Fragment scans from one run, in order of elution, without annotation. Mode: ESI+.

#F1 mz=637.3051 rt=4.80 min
mass	Abundance
147.0952	8
239.0313	6
283.2528	7
295.0968	4
311.2855	2
337.0151	34
338.0171	2
393.0811	39
394.0803	7
469.1143	9
525.1791	43
526.1840	10
527.1947	3
581.2412	100
582.2472	40
583.2495	7
637.3095	32

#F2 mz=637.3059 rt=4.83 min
mass	Abundance
147.0941	6
239.0321	6
295.0983	2
337.0145	32
338.0188	4
393.0799	36
394.0835	7
469.1143	9
470.1181	2
525.1786	42
526.1818	13
527.1864	2
581.2423	100
582.2452	35
583.2490	6
637.3057	28

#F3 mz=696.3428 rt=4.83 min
mass	Abundance
311.2849	11
312.2892	2
337.0155	5
393.0792	8
525.1776	12
526.1826	2
581.2415	47
582.2457	15
583.2543	2
637.3068	31
638.3081	12
639.3064	3
659.2888	100
660.2909	17
677.2907	4

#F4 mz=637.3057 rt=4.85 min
mass	Abundance
147.0938	7
239.0322	5
295.0986	3
337.0154	35
338.0181	4
393.0804	38
394.0841	6
469.1140	9
525.1779	41
526.1821	11
527.1835	2
581.2423	100
582.2455	35
583.2483	6
637.3053	30

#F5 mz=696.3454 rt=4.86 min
mass	Abundance
311.2848	6
337.0129	5
393.0796	7
525.1779	12
526.1824	3
581.2421	49
582.2460	14
583.2482	3
637.3057	34
638.3094	12
639.3133	2
659.2878	100
660.2900	18
677.2993	3

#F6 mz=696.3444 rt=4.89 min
mass	Abundance
311.2850	6
337.0150	5
393.0811	8
525.1801	12
526.1812	3
581.2421	47
582.2446	15
583.2496	2
637.3060	33
638.3105	14
639.3123	2
659.2891	100
660.2904	17
677.2961	3

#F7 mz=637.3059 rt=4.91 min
mass	Abundance
147.0937	8
239.0319	5
295.0983	3
337.0145	37
338.0180	4
393.0798	37
394.0840	7
469.1142	9
525.1781	42
526.1821	12
527.1823	2
581.2416	100
582.2454	34
583.2485	6
637.3052	29

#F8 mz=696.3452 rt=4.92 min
mass	Abundance
311.2833	7
337.0149	4
393.0822	6
525.1796	12
526.1804	3
581.2415	45
582.2441	14
583.2508	3
637.3057	32
638.3095	11
639.3132	3
659.2886	100
660.2889	16
677.3022	3

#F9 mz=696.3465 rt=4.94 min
mass	Abundance
153.0671	4
311.2849	80
312.2866	22
393.0801	6
470.1195	4
525.1803	10
581.2420	47
582.2534	22
637.3053	33
638.3085	7
659.2885	100
660.2888	16

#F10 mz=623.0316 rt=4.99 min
mass	Abundance
269.9245	3
289.9308	5
291.9275	4
331.9448	9
351.9526	7
353.9475	4
393.9646	18
413.9711	11
415.9662	11
455.9833	16
457.9795	5
475.9899	18
477.9855	31
478.9832	4
540.0035	82
541.0076	10
558.0153	26
623.0314	100

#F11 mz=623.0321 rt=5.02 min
mass	Abundance
289.9315	7
291.9275	4
331.9444	11
351.9511	7
353.9476	4
373.9569	4
393.9640	17
395.9599	4
413.9704	12
415.9659	11
455.9826	15
457.9793	5
475.9903	19
477.9853	33
540.0041	85
541.0061	9
558.0156	27
623.0318	100

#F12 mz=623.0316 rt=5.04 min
mass	Abundance
269.9248	4
289.9315	6
331.9444	10
351.9516	7
353.9468	4
393.9642	18
395.9619	4
413.9715	12
415.9669	10
455.9828	17
457.9800	5
475.9901	19
477.9856	35
540.0044	83
541.0068	8
558.0157	27
623.0317	100

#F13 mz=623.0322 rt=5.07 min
mass	Abundance
269.9243	4
289.9317	7
290.9156	4
331.9446	11
333.9403	5
351.9522	8
393.9640	20
413.9712	13
415.9674	12
455.9835	16
457.9791	5
475.9903	19
477.9858	32
478.9835	4
540.0044	85
541.0087	9
558.0159	28
623.0319	100

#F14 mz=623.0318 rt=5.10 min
mass	Abundance
125.9659	4
269.9236	4
289.9325	7
290.9156	4
331.9441	11
351.9510	7
353.9475	5
393.9639	21
413.9713	12
415.9666	13
455.9825	18
457.9805	5
475.9901	20
477.9861	36
540.0041	89
541.0081	11
558.0156	30
623.0313	100

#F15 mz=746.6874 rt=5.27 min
mass	Abundance
164.8969	5
627.6038	10
628.6098	6
744.6671	6
744.7325	11
746.6849	100

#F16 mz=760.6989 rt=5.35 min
mass	Abundance
599.5701	6
641.6241	18
642.6302	9
757.6994	6
758.7205	10
760.7032	100

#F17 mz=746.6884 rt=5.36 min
mass	Abundance
450.3058	5
627.6050	18
628.6125	7
664.0418	6
743.7268	6
744.7360	14
746.6863	100

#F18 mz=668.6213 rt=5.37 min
mass	Abundance
283.2505	100
284.2541	20
285.2567	4
309.2637	3
311.2846	81
312.2873	23
313.2965	3
622.0293	4
668.6187	29

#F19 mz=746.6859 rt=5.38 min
mass	Abundance
627.6079	15
628.6100	7
681.7064	6
743.7261	10
744.6951	17
744.7398	27
746.6891	100

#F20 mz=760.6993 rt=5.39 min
mass	Abundance
641.6242	16
643.6360	5
757.7408	6
758.7355	9
760.7043	100

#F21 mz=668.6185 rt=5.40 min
mass	Abundance
283.2517	100
284.2545	14
285.2621	5
311.2841	88
312.2860	26
313.2888	5
622.0299	5
666.6004	3
668.6182	25

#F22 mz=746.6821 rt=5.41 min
mass	Abundance
195.0775	4
626.6638	4
627.6049	11
628.6065	7
664.0418	6
744.6854	8
744.7540	7
746.6903	100

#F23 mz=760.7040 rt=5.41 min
mass	Abundance
599.5817	5
641.6272	18
642.6398	6
643.6266	5
758.6794	9
760.7010	100

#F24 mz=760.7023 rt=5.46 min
mass	Abundance
641.6235	16
642.6218	6
757.7423	7
758.7042	9
758.7439	9
760.7031	100

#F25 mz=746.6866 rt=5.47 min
mass	Abundance
586.5641	4
613.5829	4
627.6060	8
628.6149	11
743.7347	5
744.6963	9
744.7419	14
746.6873	100

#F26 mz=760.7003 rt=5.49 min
mass	Abundance
599.5648	4
627.6042	7
641.6311	12
642.6297	6
757.7349	6
758.7106	9
760.7031	100

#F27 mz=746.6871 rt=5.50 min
mass	Abundance
140.0403	4
627.6096	23
628.6047	7
664.0420	7
744.7048	9
744.7394	11
746.6852	100

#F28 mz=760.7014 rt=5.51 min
mass	Abundance
627.5945	3
641.6251	12
642.6236	3
718.6536	3
757.6722	4
758.6795	8
758.7549	6
760.7009	100

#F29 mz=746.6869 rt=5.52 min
mass	Abundance
627.6096	15
628.6065	7
664.0335	4
709.3826	6
744.7165	11
746.6840	100

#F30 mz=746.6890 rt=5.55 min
mass	Abundance
627.6118	10
628.6018	6
743.7315	6
744.7381	15
746.6867	100

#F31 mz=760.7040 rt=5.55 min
mass	Abundance
211.0721	4
641.6252	13
642.6204	7
757.6586	4
757.7202	4
758.7206	12
760.7013	100

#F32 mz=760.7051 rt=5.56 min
mass	Abundance
599.5782	4
641.6183	13
642.6318	5
758.7102	7
758.7617	7
760.7031	100

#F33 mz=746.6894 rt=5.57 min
mass	Abundance
105.0410	4
237.1018	4
613.5944	4
627.6003	13
628.6016	6
709.3846	6
743.7012	7
744.7261	18
746.6924	100

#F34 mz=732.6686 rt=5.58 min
mass	Abundance
613.5824	9
614.5895	8
729.7119	5
730.7224	11
732.6692	100

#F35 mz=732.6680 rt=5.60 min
mass	Abundance
571.5380	4
613.5944	14
613.6453	4
614.5942	6
729.7228	5
730.7224	14
732.6707	100

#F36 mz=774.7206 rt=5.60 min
mass	Abundance
641.6248	5
655.6379	13
656.6503	8
732.6585	6
772.7095	8
774.7149	100

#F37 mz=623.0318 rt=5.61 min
mass	Abundance
289.9315	5
290.9161	3
331.9442	11
351.9523	7
393.9645	18
395.9598	3
413.9709	11
415.9670	11
455.9830	16
457.9792	5
475.9904	17
477.9859	32
478.9817	4
540.0043	83
541.0073	9
558.0160	27
559.0184	3
623.0320	100

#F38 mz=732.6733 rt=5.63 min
mass	Abundance
143.0619	4
613.5932	12
614.5929	9
690.6247	5
729.7089	7
730.6605	7
730.7283	19
732.6687	100

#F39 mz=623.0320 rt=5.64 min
mass	Abundance
269.9248	5
289.9325	6
291.9274	4
331.9445	12
351.9515	9
373.9569	4
393.9641	22
395.9597	4
413.9711	13
415.9670	12
455.9832	19
457.9800	5
475.9897	21
477.9855	35
540.0042	87
541.0069	10
558.0150	30
623.0316	100

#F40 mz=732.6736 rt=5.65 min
mass	Abundance
123.0138	4
197.0573	4
611.5651	4
613.5948	21
614.5931	4
729.6937	5
730.6566	5
730.7166	19
732.6744	100

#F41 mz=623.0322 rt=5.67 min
mass	Abundance
269.9243	4
289.9318	6
290.9159	4
331.9453	9
351.9521	8
353.9465	4
373.9565	4
393.9639	19
413.9711	13
415.9666	12
455.9831	17
457.9807	6
475.9915	18
477.9861	31
540.0043	82
541.0073	9
558.0157	26
623.0315	100

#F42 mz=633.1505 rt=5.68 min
mass	Abundance
73.0147	4
169.0276	4
223.0498	7
224.0494	4
225.0438	13
227.0254	4
261.0587	4
286.9984	7
299.0508	8
300.0484	6
301.0534	7
355.0660	5
356.0573	5
357.0599	17
358.0564	4
373.0877	8
431.0786	4
633.1495	100

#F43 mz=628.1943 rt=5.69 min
mass	Abundance
149.0227	9
223.0460	33
224.0495	8
225.0282	21
266.9896	16
268.9642	9
283.2554	10
284.9980	30
299.0501	40
300.0496	9
355.0615	100
356.0648	36
357.0596	12
359.0207	27
360.0239	9
371.0960	14
373.0712	11
625.0378	34

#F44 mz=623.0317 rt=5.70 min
mass	Abundance
289.9314	6
290.9167	4
331.9441	11
351.9520	9
353.9477	4
373.9565	4
393.9642	20
413.9709	12
415.9662	12
455.9837	18
457.9792	5
475.9909	19
477.9858	34
478.9874	4
540.0045	85
541.0067	10
558.0150	27
623.0317	100

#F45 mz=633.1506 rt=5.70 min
mass	Abundance
73.0157	2
223.0504	7
224.0469	3
225.0385	5
227.0202	4
285.0035	3
299.0482	5
300.0556	4
301.0483	8
355.0622	10
356.0621	9
357.0576	13
358.0605	3
359.0110	2
361.0187	3
372.0909	2
631.4844	3
633.1499	100

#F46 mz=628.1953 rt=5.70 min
mass	Abundance
73.0135	13
223.0461	46
224.0500	10
225.0272	21
266.9859	9
281.0382	11
283.2509	8
284.9979	38
285.9990	12
299.0493	40
355.0623	100
356.0642	35
357.0594	18
359.0186	24
371.0931	20
373.0803	8
429.0816	9
625.0383	14

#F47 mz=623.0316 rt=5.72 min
mass	Abundance
269.9239	4
289.9308	5
291.9263	4
331.9452	9
351.9511	7
353.9471	4
393.9642	19
413.9707	12
415.9671	11
455.9826	16
457.9797	5
475.9901	19
477.9862	31
540.0037	84
541.0058	10
558.0151	25
623.0310	100

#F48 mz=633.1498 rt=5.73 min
mass	Abundance
223.0494	5
224.0500	5
225.0409	4
227.0254	3
266.9906	2
285.0010	5
286.9961	7
299.0533	6
300.0524	3
301.0513	5
355.0618	9
356.0631	7
357.0614	14
358.0640	3
359.0192	3
361.0216	3
373.0934	4
633.1494	100

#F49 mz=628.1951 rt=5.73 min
mass	Abundance
207.0147	8
223.0482	55
225.0276	30
266.9854	11
281.0373	12
283.2507	9
284.9977	34
286.0009	10
299.0504	57
300.0512	10
355.0616	100
356.0616	39
357.0605	21
359.0213	18
360.0222	8
371.0930	23
429.0829	8
625.0359	22

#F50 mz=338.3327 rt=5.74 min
mass	Abundance
83.0538	3
102.0641	3
256.2506	100
257.2523	14
338.3310	24

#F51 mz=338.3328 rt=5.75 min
mass	Abundance
88.0445	4
256.2488	100
257.2526	20
338.3322	20

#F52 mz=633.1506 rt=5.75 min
mass	Abundance
91.0281	3
167.0370	4
223.0508	10
224.0452	4
225.0314	7
268.9802	3
281.0405	3
284.9929	3
285.9957	5
299.0544	5
300.0513	5
301.0481	3
355.0634	8
356.0606	10
357.0596	20
358.0605	3
359.0204	3
633.1497	100

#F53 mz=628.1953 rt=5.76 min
mass	Abundance
223.0476	55
224.0474	14
225.0266	29
281.0419	14
284.9964	37
286.0002	13
297.0706	11
299.0506	36
300.0511	19
355.0617	100
356.0609	31
357.0587	29
359.0184	24
360.0241	11
371.0935	9
373.0824	13
429.0865	12
625.0350	31

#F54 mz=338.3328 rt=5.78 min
mass	Abundance
88.0448	2
102.0636	6
256.2494	100
257.2519	13
338.3336	14

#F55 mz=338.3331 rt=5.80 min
mass	Abundance
102.0626	4
256.2500	100
257.2529	18
338.3329	18

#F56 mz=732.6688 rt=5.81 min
mass	Abundance
105.0431	5
184.8637	4
613.5941	24
614.5930	8
666.6882	4
690.6229	5
729.7128	6
730.6791	9
730.7226	12
732.6767	100

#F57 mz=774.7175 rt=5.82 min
mass	Abundance
188.9997	4
239.2160	4
357.2073	4
656.6487	6
771.6763	6
772.6998	8
774.7162	100

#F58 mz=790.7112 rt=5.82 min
mass	Abundance
165.0724	7
656.6548	6
788.7314	76
789.1624	6
790.7104	100

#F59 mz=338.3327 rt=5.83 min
mass	Abundance
83.0562	2
102.0631	4
116.0806	3
121.0738	2
256.2493	100
257.2525	12
258.2595	2
338.3343	20

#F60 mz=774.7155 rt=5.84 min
mass	Abundance
628.6055	4
641.6284	8
655.6357	14
656.6433	4
771.6790	5
772.7095	13
772.7808	4
774.7167	100

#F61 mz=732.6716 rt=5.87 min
mass	Abundance
571.5441	6
612.6465	3
613.5870	13
614.5928	4
690.6204	4
692.6449	4
729.6992	4
730.7242	24
732.6719	100

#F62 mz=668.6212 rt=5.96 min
mass	Abundance
167.1227	3
283.2511	100
284.2539	24
285.2576	3
311.2850	89
312.2872	27
313.2874	5
622.0316	5
665.3718	3
668.6190	44

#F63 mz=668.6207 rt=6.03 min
mass	Abundance
283.2513	97
284.2556	21
311.2845	100
312.2883	26
313.2899	5
495.2764	3
666.4219	3
668.6199	35

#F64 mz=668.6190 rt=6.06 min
mass	Abundance
283.2525	100
284.2553	28
285.2540	4
311.2842	96
312.2867	24
384.3478	3
622.0287	7
666.3607	4
666.5947	7
668.6203	54

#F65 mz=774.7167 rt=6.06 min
mass	Abundance
131.0629	4
413.2546	3
437.1954	3
613.5783	4
655.6443	10
656.6404	3
734.6894	3
771.6778	6
772.6974	14
772.7766	6
774.7170	100

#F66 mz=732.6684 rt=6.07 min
mass	Abundance
137.0307	3
197.0633	3
276.8424	3
571.5450	4
611.5709	3
613.5895	12
614.5961	5
666.6835	3
690.6144	3
729.6675	3
729.7064	4
730.6470	3
730.7280	18
732.6722	100

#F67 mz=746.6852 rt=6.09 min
mass	Abundance
124.0600	2
197.0592	3
613.5914	2
626.6634	3
627.6063	15
628.6176	7
656.6503	3
704.6298	2
709.3884	4
710.3900	2
743.7210	6
744.7338	12
746.6860	100

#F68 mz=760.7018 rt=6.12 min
mass	Abundance
81.0384	2
599.5705	2
639.6010	2
640.6758	2
641.6243	15
642.6267	5
718.6581	2
720.6545	2
757.6924	2
758.7225	10
760.7021	100

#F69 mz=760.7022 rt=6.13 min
mass	Abundance
121.0401	2
265.1302	2
503.0985	2
599.5732	3
627.5927	2
640.6916	2
641.6240	8
642.6235	6
757.7435	5
758.6973	6
758.7493	7
760.7031	100

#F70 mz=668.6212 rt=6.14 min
mass	Abundance
283.2516	100
284.2564	22
285.2562	4
297.2718	4
311.2855	100
312.2867	30
313.2911	4
622.0299	2
666.5947	5
668.6182	41

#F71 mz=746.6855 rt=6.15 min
mass	Abundance
585.5601	4
613.5934	3
626.6661	2
627.6081	15
627.6655	2
628.6136	3
629.6027	2
656.6555	2
704.6222	2
709.3863	9
710.3917	4
743.5682	3
743.6672	3
743.7256	4
744.7393	15
746.6890	100

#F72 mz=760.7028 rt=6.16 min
mass	Abundance
105.0422	3
184.8691	2
195.0818	2
295.1411	2
599.5712	2
641.6251	13
642.6318	6
718.6434	2
757.6932	2
757.7542	2
758.7383	9
760.7019	100

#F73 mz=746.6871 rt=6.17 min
mass	Abundance
64.9430	2
195.0734	2
558.0148	3
585.5513	2
586.5617	2
625.6053	2
626.6616	2
627.6097	16
628.6088	2
705.6395	2
709.3792	11
710.3942	3
711.3759	2
743.6893	4
743.7335	6
744.7296	14
746.6871	100

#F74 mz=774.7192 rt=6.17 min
mass	Abundance
263.1849	3
267.1086	3
313.1516	3
633.3346	2
655.6382	7
656.6459	3
771.6814	3
772.7156	9
774.7186	100

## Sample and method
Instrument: impact HD
Run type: pooled QC
Study: Moorena bouillonii extracts
Keywords: Cyanobacterium, Moorena bouillonii
